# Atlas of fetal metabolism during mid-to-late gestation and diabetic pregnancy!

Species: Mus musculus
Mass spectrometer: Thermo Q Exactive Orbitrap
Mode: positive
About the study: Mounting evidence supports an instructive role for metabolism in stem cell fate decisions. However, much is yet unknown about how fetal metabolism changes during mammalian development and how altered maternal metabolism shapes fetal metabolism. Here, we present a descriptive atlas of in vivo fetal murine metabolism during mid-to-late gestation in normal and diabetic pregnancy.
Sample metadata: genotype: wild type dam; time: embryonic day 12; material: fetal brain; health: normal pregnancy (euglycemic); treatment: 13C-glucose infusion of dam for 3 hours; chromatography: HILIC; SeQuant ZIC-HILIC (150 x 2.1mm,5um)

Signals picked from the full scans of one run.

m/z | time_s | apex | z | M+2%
74.097 | 604 | 5.0e4 | - | -
471.216 | 604 | 2.5e4 | - | -
332.036 | 604 | 1.9e4 | - | -
116.034 | 604 | 1.7e4 | - | -
216.122 | 604 | 1.4e4 | - | -
218.149 | 604 | 1.2e4 | - | -
171.172 | 604 | 1.1e4 | - | -
310.095 | 604 | 9.9e3 | - | -
370.232 | 604 | 9.4e3 | - | -
194.117 | 607 | 1.3e5 | - | -
250.050 | 607 | 1.2e5 | - | -
213.094 | 607 | 8.8e4 | - | -
147.112 | 607 | 7.7e4 | - | -
238.037 | 607 | 6.8e4 | - | -
212.111 | 607 | 3.6e4 | - | -
212.054 | 607 | 2.8e4 | - | -
291.081 | 607 | 2.6e4 | - | -
321.128 | 607 | 2.5e4 | - | -
146.165 | 607 | 2.4e4 | - | -
968.218 | 607 | 2.3e4 | - | -
571.564 | 607 | 2.3e4 | 2 | -
246.133 | 607 | 2.3e4 | - | -
261.120 | 607 | 2.1e4 | - | -
439.209 | 607 | 1.5e4 | - | -
171.088 | 607 | 1.4e4 | - | -
325.142 | 607 | 1.2e4 | - | -
284.052 | 607 | 1.2e4 | - | -
240.170 | 607 | 9.8e3 | - | -
171.120 | 607 | 9.7e3 | - | -
354.283 | 607 | 8.6e3 | - | -
669.076 | 610 | 1.4e5 | 1 | 49
172.116 | 610 | 1.2e5 | 1 | -
919.231 | 610 | 6.8e4 | 2 | -
112.087 | 610 | 5.4e4 | - | -
930.222 | 610 | 5.1e4 | 2 | -
824.244 | 610 | 4.2e4 | 1 | -
308.587 | 610 | 3.9e4 | - | -
484.114 | 610 | 3.0e4 | - | -
70.570 | 610 | 2.7e4 | - | -
349.134 | 610 | 2.6e4 | - | -
